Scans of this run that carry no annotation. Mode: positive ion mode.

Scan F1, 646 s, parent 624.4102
624.4092,487
622.0135,1000
558.0011,35
539.9917,99
477.9779,36

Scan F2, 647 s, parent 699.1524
697.4519,823
697.1102,647
696.7783,654
679.4377,549
621.4031,613
563.3626,624
505.3226,604
490.2998,542
447.2824,816
403.2417,529
389.2419,542
233.1701,511
175.1288,835
117.0880,1000

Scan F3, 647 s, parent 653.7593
653.7601,1000
621.4062,36
563.3688,42
505.3242,58
463.2743,38
447.2878,64
446.2764,34
417.2580,33
389.2459,48
388.2321,30
380.2339,30
233.1689,29
175.1284,33
117.0889,48

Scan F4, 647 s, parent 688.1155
688.1163,1000
679.4445,41
665.4278,32
651.4114,34
621.4067,36
505.3199,36
447.2807,53
439.2716,33
409.2574,36
389.2422,44
175.1297,45
157.1193,45
117.0881,59
115.0724,32

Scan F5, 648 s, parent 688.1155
688.1157,1000
679.4400,40
621.4025,38
563.3610,41
505.3234,41
468.2878,37
447.2804,53
439.2682,44
433.2644,37
410.2471,44
389.2443,40
175.1295,36
117.0882,66
99.0775,42

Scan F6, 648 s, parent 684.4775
682.7760,912
679.4423,701
621.4043,658
563.3624,658
526.3290,558
505.3206,846
468.2913,646
447.2812,935
439.2705,617
389.2414,768
175.1292,710
157.1182,786
117.0885,1000
99.0776,592

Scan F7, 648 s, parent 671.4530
669.1027,223
668.7684,417
668.4340,1000
668.1003,468
563.3682,154
505.3185,154
491.3055,132
447.2785,255
446.2800,148
389.2407,153
233.1698,146
175.1298,203
157.1172,138
117.0880,235

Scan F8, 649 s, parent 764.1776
761.8264,312
761.4937,595
761.1574,1000
760.8182,682
760.4887,452
695.4385,292
233.1694,271
177.1093,259
175.1278,588
157.1187,335
133.0833,552
117.0882,729
115.0728,365
99.0780,442

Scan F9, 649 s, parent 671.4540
668.7651,474
668.4361,1000
668.1002,535
563.3637,444
505.3202,515
475.2974,390
463.2752,382
447.2808,485
446.2767,345
419.2532,363
389.2395,438
175.1290,568
157.1182,420
117.0880,892

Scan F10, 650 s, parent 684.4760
682.4340,632
681.4230,642
679.4406,587
621.4001,550
563.3602,597
505.3237,755
497.3061,550
447.2806,821
439.2667,643
409.2561,643
391.2218,529
389.2426,547
175.1291,1000
117.0885,948

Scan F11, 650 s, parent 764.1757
761.4877,730
761.1595,751
760.8258,938
760.4803,813
497.3073,364
477.2962,337
177.1099,423
175.1300,557
157.1187,545
133.0815,491
117.0876,1000
115.0730,432
99.0791,483
89.0578,324

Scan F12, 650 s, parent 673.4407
673.4393,1000
671.6705,39
637.3989,36
579.3580,40
563.3610,44
505.3189,56
504.3149,40
447.2797,81
446.2757,56
405.2362,37
389.2395,53
175.1286,55
117.0886,68
115.0720,38

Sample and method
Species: Rattus norvegicus
Acquired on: impact
Study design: Untargeted LC-MS/MS metabolomics of rat cecal contents arranged in a 96-deep-well plate, with blank wells interleaved between samples.
Method: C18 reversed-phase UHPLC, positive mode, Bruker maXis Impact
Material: cecal content
